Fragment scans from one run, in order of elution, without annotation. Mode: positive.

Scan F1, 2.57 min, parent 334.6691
86.0848 <398>; 125.0594 <51>; 141.0907 <92>; 156.0919 <145>; 167.0696 <74>; 183.1378 <46>; 184.0921 <116>; 195.0641 <97>; 201.1117 <1000>; 202.1141 <152>; 212.0909 <640>; 229.1038 <96>; 229.1424 <502>; 230.1478 <44>; 264.1244 <41>; 309.1314 <95>; 310.1320 <40>; 326.1576 <50>

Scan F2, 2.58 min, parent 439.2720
86.0848 <195>; 98.0494 <64>; 126.0423 <56>; 183.1376 <314>; 211.1333 <579>; 229.1430 <642>; 230.1458 <58>; 326.1924 <1000>; 327.1957 <167>; 439.2717 <315>

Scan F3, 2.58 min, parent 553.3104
200.1268 <87>; 228.1220 <63>; 229.1424 <231>; 326.1920 <1000>; 327.1955 <159>

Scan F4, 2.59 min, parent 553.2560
200.1077 <113>; 228.0992 <71>; 229.1200 <233>; 325.1398 <44>; 326.1599 <1000>; 327.1626 <156>

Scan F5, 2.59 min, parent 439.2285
86.0764 <317>; 98.0387 <49>; 116.0479 <187>; 183.1193 <526>; 184.1240 <60>; 211.1113 <1000>; 212.1135 <102>; 229.1195 <331>; 296.1905 <45>; 324.1814 <503>; 325.1845 <65>; 326.1597 <465>; 327.1628 <54>; 439.2285 <777>

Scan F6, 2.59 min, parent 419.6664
86.0755 <70>; 120.0573 <50>; 127.0638 <117>; 133.0362 <88>; 155.0552 <211>; 183.1194 <123>; 213.0530 <122>; 217.1001 <210>; 230.0781 <1000>; 231.0822 <66>; 240.1329 <43>; 245.0905 <80>; 252.0949 <119>; 337.1756 <334>; 338.1803 <70>; 365.1657 <306>; 366.1680 <51>; 399.1426 <131>

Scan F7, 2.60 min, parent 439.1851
86.0677 <325>; 116.0360 <165>; 183.1015 <433>; 211.0902 <1000>; 212.0929 <99>; 229.0969 <323>; 324.1491 <588>; 325.1516 <99>; 326.1273 <388>; 327.1311 <72>; 439.1842 <914>

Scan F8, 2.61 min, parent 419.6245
86.0679 <83>; 120.0468 <55>; 127.0498 <80>; 133.0234 <104>; 155.0388 <203>; 183.1004 <98>; 213.0331 <141>; 217.0792 <284>; 230.0548 <1000>; 231.0580 <70>; 240.1096 <47>; 245.0670 <123>; 252.0711 <57>; 337.1400 <378>; 338.1424 <72>; 365.1312 <308>; 366.1366 <57>; 399.1020 <119>

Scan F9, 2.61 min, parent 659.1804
98.0286 <19>; 120.0454 <125>; 141.0635 <234>; 169.0526 <206>; 183.0644 <35>; 199.0568 <194>; 200.0570 <29>; 217.0802 <77>; 227.0450 <182>; 229.0598 <141>; 230.0657 <22>; 245.0608 <45>; 247.0688 <31>; 298.0805 <44>; 316.0870 <53>; 326.0912 <20>; 344.0965 <459>; 345.1005 <87>; 346.1021 <23>; 491.1300 <121>; 492.1319 <29>; 542.1298 <39>; 556.1401 <25>; 588.1629 <28>; 595.1793 <25>; 641.1791 <23>; 657.1600 <84>; 659.1799 <1000>

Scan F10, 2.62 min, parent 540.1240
86.0586 <177>; 141.0494 <43>; 155.0610 <104>; 183.0484 <78>; 183.0832 <135>; 200.0681 <633>; 201.0712 <64>; 211.0707 <75>; 215.0629 <1000>; 216.0664 <113>; 228.0528 <184>; 308.0910 <64>; 312.0869 <42>; 316.0783 <95>; 325.0791 <47>; 409.1063 <47>; 418.0974 <52>; 537.1135 <54>

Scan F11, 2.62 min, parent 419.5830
86.0611 <96>; 103.0134 <46>; 116.0231 <118>; 120.0327 <196>; 126.0046 <49>; 127.0380 <87>; 128.0388 <45>; 133.0112 <74>; 155.0246 <245>; 156.0256 <72>; 183.0816 <158>; 213.0116 <200>; 217.0573 <182>; 218.0549 <50>; 229.0806 <59>; 230.0330 <1000>; 231.0095 <64>; 231.0350 <202>; 243.0519 <51>; 245.0406 <125>; 252.0463 <94>; 302.0457 <54>; 327.0349 <43>; 337.1088 <529>; 365.0918 <250>; 366.0942 <80>; 371.0860 <44>; 399.0675 <115>

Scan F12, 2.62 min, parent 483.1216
84.0060 <64>; 86.0584 <204>; 116.0254 <45>; 120.0333 <58>; 126.0056 <48>; 183.0824 <321>; 195.0403 <55>; 211.0691 <189>; 215.0629 <1000>; 216.0664 <115>; 294.0808 <41>; 308.0907 <95>; 316.0770 <44>; 409.1068 <40>

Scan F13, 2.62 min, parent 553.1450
86.0574 <46>; 126.0061 <54>; 155.0587 <46>; 200.0683 <189>; 228.0536 <61>; 229.0735 <300>; 230.0780 <63>; 263.0481 <245>; 325.0752 <41>; 326.0952 <1000>; 327.0971 <144>; 360.0678 <496>; 438.0866 <61>

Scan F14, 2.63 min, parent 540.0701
83.9987 <46>; 86.0508 <177>; 125.9945 <62>; 141.0370 <80>; 155.0446 <92>; 183.0289 <67>; 183.0650 <135>; 200.0472 <583>; 201.0310 <69>; 211.0504 <47>; 215.0412 <1000>; 216.0450 <144>; 228.0337 <179>; 229.0492 <67>; 308.0606 <63>; 316.0451 <71>; 326.0646 <118>; 391.0645 <48>; 409.0605 <52>; 537.0670 <53>

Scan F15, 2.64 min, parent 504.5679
86.0504 <86>; 101.0197 <47>; 115.0309 <52>; 116.0146 <50>; 132.9988 <60>; 136.0097 <156>; 169.0541 <52>; 181.0117 <43>; 197.0376 <91>; 198.0312 <47>; 212.9896 <135>; 214.0594 <43>; 226.0160 <306>; 229.0477 <61>; 230.0101 <1000>; 231.0123 <147>; 325.0461 <58>; 339.0544 <79>; 468.0353 <54>; 502.0416 <44>

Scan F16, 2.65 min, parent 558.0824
263.0214 <166>; 360.0321 <1000>; 361.0344 <207>

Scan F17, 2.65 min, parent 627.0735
120.0219 <84>; 127.0255 <176>; 155.0085 <334>; 183.0657 <62>; 217.0353 <218>; 228.9924 <48>; 229.0513 <553>; 230.0543 <52>; 245.0186 <112>; 286.0488 <231>; 383.0592 <1000>; 384.0595 <180>; 399.0295 <56>; 530.0647 <41>; 627.0731 <878>

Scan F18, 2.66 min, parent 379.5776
84.0077 <182>; 86.0620 <46>; 102.0130 <434>; 115.0422 <51>; 116.0254 <67>; 118.0398 <1000>; 120.0336 <467>; 141.0498 <91>; 143.0637 <618>; 144.0689 <48>; 169.0347 <159>; 169.0723 <93>; 171.0506 <465>; 172.0520 <55>; 183.0469 <171>; 194.0551 <98>; 199.0373 <185>; 200.0374 <49>; 217.0553 <787>; 218.0626 <57>; 227.0223 <583>; 229.0370 <296>; 244.0436 <73>; 245.0422 <761>; 246.0452 <100>; 247.0439 <74>; 268.0715 <512>; 269.0783 <50>; 273.0651 <53>; 298.0529 <48>; 316.0563 <89>; 326.0596 <139>; 342.0625 <115>; 344.0629 <715>; 345.0666 <71>; 374.0451 <100>

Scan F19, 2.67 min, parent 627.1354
120.0348 <59>; 127.0368 <144>; 155.0244 <190>; 217.0572 <135>; 229.0739 <416>; 230.0758 <44>; 245.0408 <122>; 263.0489 <68>; 286.0768 <166>; 360.0680 <176>; 383.0974 <1000>; 384.1016 <184>; 399.0662 <64>; 530.1183 <89>; 627.1354 <927>

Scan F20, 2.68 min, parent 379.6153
84.0163 <249>; 86.0668 <65>; 102.0239 <418>; 118.0516 <1000>; 120.0461 <344>; 141.0644 <175>; 143.0788 <696>; 144.0808 <60>; 169.0513 <186>; 169.0882 <63>; 171.0669 <439>; 183.0649 <173>; 194.0746 <120>; 197.0774 <75>; 199.0556 <252>; 211.0498 <52>; 217.0785 <881>; 218.0833 <119>; 222.0622 <50>; 227.0448 <566>; 229.0609 <417>; 229.0912 <52>; 244.0667 <65>; 245.0665 <815>; 246.0708 <87>; 247.0688 <67>; 268.0992 <574>; 273.0855 <41>; 316.0917 <68>; 326.0902 <293>; 342.0979 <112>; 344.0973 <789>; 345.1050 <99>; 374.0714 <66>

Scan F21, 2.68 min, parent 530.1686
120.0456 <61>; 127.0502 <187>; 155.0393 <228>; 229.0967 <1000>; 230.0996 <110>; 302.0751 <111>; 376.1315 <92>; 399.1057 <44>; 530.1683 <190>

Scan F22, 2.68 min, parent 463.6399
84.0157 <90>; 86.0672 <118>; 98.0302 <72>; 101.0401 <74>; 116.0344 <43>; 120.0457 <175>; 148.0199 <42>; 169.0901 <134>; 195.0614 <90>; 197.0767 <133>; 217.0774 <132>; 227.0443 <65>; 245.0517 <1000>; 246.0569 <112>; 342.0968 <61>; 343.0977 <50>; 455.1517 <122>

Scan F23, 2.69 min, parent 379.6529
83.0400 <114>; 84.0245 <388>; 86.0755 <319>; 102.0332 <228>; 115.1014 <111>; 116.0462 <244>; 118.0630 <837>; 120.0294 <140>; 121.0627 <114>; 141.0766 <202>; 143.0904 <697>; 171.0827 <661>; 183.0820 <244>; 194.0944 <143>; 197.0651 <137>; 197.0998 <117>; 199.0777 <248>; 199.1050 <121>; 217.1015 <1000>; 218.0976 <156>; 227.0687 <463>; 229.0862 <300>; 245.0915 <961>; 246.0989 <166>; 247.0943 <202>; 268.1238 <688>; 273.1112 <114>; 279.0974 <127>; 284.7224 <127>; 288.1217 <186>; 323.0987 <111>; 326.1183 <179>; 342.1235 <260>; 344.1274 <710>; 345.1337 <156>; 373.1099 <111>

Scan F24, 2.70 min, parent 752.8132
115.0632 <108>; 127.0628 <73>; 155.0531 <82>; 171.0840 <75>; 173.1006 <106>; 183.0863 <78>; 183.1191 <170>; 198.0880 <185>; 199.0768 <165>; 201.0894 <82>; 211.1104 <96>; 215.1048 <1000>; 217.0992 <211>; 226.0843 <409>; 227.0663 <202>; 229.0834 <84>; 229.1160 <261>; 230.0775 <96>; 245.0831 <84>; 247.0938 <84>; 308.1502 <127>; 316.1416 <93>; 340.1127 <396>; 344.1299 <380>; 409.1859 <77>; 425.1841 <90>; 440.1866 <88>; 453.1820 <199>; 530.2189 <124>; 588.2147 <239>; 635.2673 <76>; 636.2452 <124>; 638.2590 <166>; 653.2678 <443>; 654.2620 <200>; 751.2460 <75>

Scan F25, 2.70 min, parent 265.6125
82.0420 <138>; 86.0757 <905>; 115.0644 <253>; 120.0567 <387>; 127.0633 <458>; 128.0682 <67>; 130.0389 <87>; 132.0617 <103>; 133.0887 <142>; 150.0287 <91>; 151.0593 <67>; 152.0536 <119>; 155.0553 <1000>; 156.0606 <229>; 167.0179 <83>; 174.0527 <134>; 197.1095 <91>; 199.0919 <142>; 217.1003 <111>; 218.1079 <47>; 224.0560 <99>; 252.1038 <95>; 256.1044 <217>; 262.1151 <75>

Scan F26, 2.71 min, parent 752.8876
86.0870 <73>; 120.0706 <115>; 183.1361 <173>; 198.1103 <126>; 199.0933 <97>; 211.1277 <88>; 215.1264 <1000>; 217.1266 <132>; 226.1069 <246>; 227.0955 <83>; 229.1056 <147>; 229.1409 <314>; 230.1001 <201>; 244.1083 <141>; 308.1714 <130>; 312.1536 <98>; 316.1726 <114>; 326.1920 <81>; 340.1466 <331>; 344.1617 <134>; 357.1690 <78>; 408.2095 <84>; 409.2249 <118>; 426.2097 <93>; 426.2519 <91>; 440.2343 <94>; 453.2207 <258>; 540.2493 <75>; 546.2761 <131>; 588.2783 <109>; 635.3319 <76>; 636.3032 <98>; 638.3190 <199>; 653.3307 <425>; 654.3214 <184>; 751.3549 <115>

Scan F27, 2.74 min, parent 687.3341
86.0893 <147>; 116.0655 <73>; 120.0751 <86>; 153.0600 <74>; 167.0780 <131>; 171.0694 <63>; 183.1458 <117>; 189.0834 <70>; 195.0741 <70>; 207.1127 <69>; 212.1016 <98>; 215.1378 <166>; 217.0789 <228>; 218.0905 <70>; 229.1017 <59>; 229.1532 <1000>; 230.1129 <108>; 230.1572 <119>; 235.1080 <71>; 243.1292 <64>; 245.1277 <55>; 256.1342 <48>; 288.1187 <96>; 309.1468 <51>; 331.1787 <46>; 344.1805 <72>; 385.2347 <51>; 440.2510 <284>; 441.2502 <86>; 455.2907 <53>; 534.2261 <86>; 535.2648 <79>; 621.8000 <46>; 648.3089 <49>; 684.3788 <65>; 685.3661 <217>

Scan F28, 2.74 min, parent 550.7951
86.0918 <52>; 87.0926 <88>; 101.0651 <72>; 116.0650 <492>; 119.0435 <78>; 120.0728 <216>; 127.0824 <78>; 133.0629 <56>; 136.0710 <380>; 137.0771 <77>; 143.1112 <78>; 155.0775 <180>; 183.1472 <171>; 185.0866 <64>; 188.1387 <61>; 212.0979 <53>; 213.0824 <56>; 215.1407 <125>; 217.1310 <163>; 229.1532 <120>; 230.1131 <1000>; 231.1153 <344>; 233.1309 <88>; 235.1392 <188>; 240.1713 <52>; 245.1103 <116>; 263.1242 <108>; 270.1728 <63>; 326.2081 <189>; 337.2248 <181>; 342.2374 <53>; 353.7031 <76>; 360.1911 <86>; 365.2167 <209>; 366.2218 <83>; 439.2878 <76>

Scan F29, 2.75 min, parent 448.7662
84.0365 <254>; 86.0890 <222>; 98.0519 <44>; 101.0636 <209>; 116.0646 <1000>; 120.0741 <254>; 126.0511 <95>; 167.1150 <47>; 171.1463 <496>; 172.1440 <42>; 195.1098 <147>; 199.1418 <265>; 217.1319 <131>; 218.1352 <45>; 226.1212 <79>; 227.0993 <162>; 245.1239 <126>; 342.1834 <205>; 427.2696 <65>

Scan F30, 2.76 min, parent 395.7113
86.0888 <332>; 98.0542 <128>; 116.0648 <164>; 119.0424 <164>; 120.0775 <748>; 125.0655 <133>; 136.0711 <1000>; 137.0745 <159>; 145.0866 <159>; 147.0387 <177>; 155.0789 <155>; 171.0104 <142>; 180.1000 <124>; 186.0787 <124>; 198.1234 <124>; 208.1459 <173>; 210.1629 <177>; 212.1045 <155>; 217.1263 <611>; 224.2195 <150>; 225.1191 <168>; 227.1228 <155>; 229.1590 <261>; 233.1205 <239>; 235.1146 <212>; 245.1267 <628>; 251.0692 <137>; 253.1324 <217>; 261.1146 <398>; 261.1431 <142>; 273.1224 <155>; 297.1927 <164>; 302.1466 <336>; 331.1473 <133>; 344.1721 <133>; 393.6855 <137>

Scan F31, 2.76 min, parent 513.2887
84.0374 <279>; 86.0888 <395>; 101.0645 <208>; 102.0480 <119>; 118.0805 <447>; 120.0766 <337>; 126.0483 <112>; 169.1311 <285>; 171.1471 <129>; 195.1112 <171>; 197.1248 <380>; 199.1039 <432>; 199.1435 <97>; 209.0891 <104>; 217.1314 <349>; 227.1012 <769>; 229.1183 <183>; 229.1524 <222>; 245.1143 <834>; 246.1136 <130>; 247.1239 <152>; 286.1798 <190>; 292.1704 <101>; 326.1660 <127>; 341.6997 <357>; 342.1874 <179>; 343.1884 <127>; 344.1840 <1000>; 345.1860 <125>; 358.2099 <124>; 405.7147 <93>; 441.2523 <131>; 455.2621 <277>; 472.2455 <104>; 472.2963 <98>; 486.2749 <196>

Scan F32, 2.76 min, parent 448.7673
83.0519 <50>; 84.0365 <304>; 86.0900 <259>; 87.0351 <51>; 98.0520 <47>; 101.0657 <149>; 116.0654 <1000>; 117.0686 <60>; 120.0752 <327>; 126.0502 <135>; 129.0616 <65>; 171.1457 <537>; 172.1505 <76>; 195.1145 <51>; 197.1172 <50>; 199.1425 <191>; 210.0888 <50>; 214.1350 <57>; 217.1328 <201>; 226.1185 <65>; 227.0987 <251>; 228.1043 <60>; 229.1573 <66>; 242.1528 <65>; 245.1257 <180>; 246.1282 <49>; 263.1371 <57>; 292.1622 <112>; 326.2103 <57>; 327.2092 <72>; 341.1813 <51>; 342.1826 <312>; 346.6886 <50>; 358.2079 <59>; 427.2690 <125>; 428.2644 <53>

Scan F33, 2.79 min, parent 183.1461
156.1336 <1000>; 157.1410 <101>; 183.1472 <313>

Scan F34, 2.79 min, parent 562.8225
84.0368 <139>; 98.0543 <74>; 101.0644 <92>; 116.0646 <84>; 118.0803 <420>; 120.0753 <436>; 126.0507 <139>; 167.1129 <69>; 171.1458 <684>; 195.1091 <129>; 199.1038 <258>; 199.1424 <552>; 209.0902 <72>; 217.1330 <340>; 227.1008 <517>; 229.1169 <89>; 245.1167 <612>; 246.1196 <90>; 247.1266 <72>; 292.1652 <205>; 326.1720 <155>; 340.6928 <176>; 341.1942 <92>; 342.1839 <273>; 343.1891 <94>; 344.1826 <1000>; 345.1845 <124>; 358.2106 <68>; 391.2177 <100>; 391.7246 <100>; 405.2147 <146>; 427.2685 <121>; 455.2679 <274>; 456.2686 <95>; 472.2953 <103>; 560.3033 <62>

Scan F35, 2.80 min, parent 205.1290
113.0516 <108>; 146.0532 <111>; 178.1170 <465>; 179.1251 <47>; 196.1237 <145>; 205.1279 <1000>

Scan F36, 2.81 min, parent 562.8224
84.0374 <127>; 86.0881 <131>; 101.0658 <122>; 118.0802 <378>; 120.0750 <423>; 126.0480 <100>; 167.1138 <144>; 171.1458 <736>; 172.1487 <127>; 195.1080 <89>; 199.1046 <458>; 199.1417 <720>; 200.1422 <87>; 209.0903 <101>; 217.1328 <312>; 227.1011 <610>; 229.1162 <150>; 245.1158 <578>; 246.1180 <83>; 247.1272 <100>; 278.1678 <87>; 292.1655 <129>; 326.1678 <157>; 340.6906 <166>; 341.1956 <109>; 342.1831 <196>; 343.1816 <72>; 344.1809 <1000>; 345.1863 <149>; 391.2215 <145>; 405.2143 <141>; 405.7142 <78>; 455.2616 <220>; 463.7508 <74>; 472.2952 <153>; 555.3305 <95>

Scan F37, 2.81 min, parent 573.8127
86.0871 <146>; 101.0608 <103>; 116.0624 <331>; 121.0808 <92>; 122.9813 <98>; 157.9912 <108>; 167.1182 <98>; 171.1493 <301>; 187.0656 <100>; 187.1049 <106>; 188.0468 <98>; 199.1445 <179>; 201.1229 <100>; 210.0958 <103>; 229.1501 <276>; 230.1122 <230>; 230.1693 <141>; 246.1275 <152>; 292.1343 <114>; 328.1451 <95>; 339.1510 <103>; 342.1903 <108>; 344.1845 <157>; 379.1025 <95>; 405.2142 <108>; 425.2131 <198>; 427.2586 <127>; 472.7350 <122>; 474.7417 <1000>; 475.2444 <656>; 475.7466 <138>; 480.2657 <100>; 490.8040 <95>; 508.2502 <127>; 509.2350 <95>; 512.7172 <98>

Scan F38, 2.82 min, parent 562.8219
84.0365 <330>; 86.0895 <294>; 98.0530 <150>; 118.0813 <278>; 120.0749 <438>; 126.0496 <284>; 167.1132 <102>; 171.1477 <781>; 199.1049 <284>; 199.1415 <637>; 200.1429 <177>; 212.1414 <96>; 213.0850 <113>; 217.1325 <484>; 227.0992 <591>; 229.1114 <155>; 229.1533 <305>; 244.1326 <104>; 245.1117 <537>; 246.1282 <157>; 292.1656 <198>; 326.1710 <146>; 341.1777 <119>; 342.1907 <134>; 344.1836 <1000>; 345.1886 <117>; 391.7119 <140>; 405.2127 <374>; 427.2664 <155>; 438.2330 <100>; 455.2725 <157>; 456.2683 <123>; 472.2880 <165>; 548.5897 <111>; 556.3275 <104>; 559.2898 <98>

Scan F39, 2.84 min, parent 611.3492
78.0266 <52>; 86.0880 <243>; 102.0488 <99>; 116.0627 <53>; 120.0730 <131>; 148.0565 <125>; 169.1277 <93>; 197.1270 <93>; 212.1151 <52>; 215.1380 <109>; 227.1112 <60>; 229.1582 <74>; 230.1110 <77>; 230.1519 <58>; 242.1476 <65>; 244.1297 <57>; 245.1104 <1000>; 246.1162 <143>; 292.1699 <60>; 295.1899 <62>; 296.1992 <95>; 326.2087 <52>; 342.1881 <96>; 355.1578 <67>; 366.2036 <69>; 367.2773 <61>; 395.2594 <156>; 468.5161 <54>; 505.7397 <51>; 508.3409 <61>; 554.8674 <52>; 570.5958 <58>; 575.2449 <74>; 579.1591 <58>; 583.3276 <184>; 584.3309 <96>

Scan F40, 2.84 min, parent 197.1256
74.9247 <72>; 98.0541 <88>; 109.0803 <30>; 126.0331 <52>; 137.0665 <61>; 139.0533 <36>; 139.9836 <61>; 141.1309 <66>; 154.0729 <88>; 168.1155 <66>; 169.1288 <64>; 193.0022 <66>; 197.1230 <1000>

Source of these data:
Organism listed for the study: Homo sapiens
Acquired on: maXis
Study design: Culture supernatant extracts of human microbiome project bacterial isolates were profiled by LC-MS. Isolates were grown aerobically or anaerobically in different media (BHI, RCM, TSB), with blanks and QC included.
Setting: aerobic
Extract: SPE, 100% methanol elution
Method: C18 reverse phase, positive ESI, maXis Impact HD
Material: culture supernatant
Medium: tryptic soy broth
Strain: Lactobacillus reuteri CF48-3A
Project: HMP cultures full set
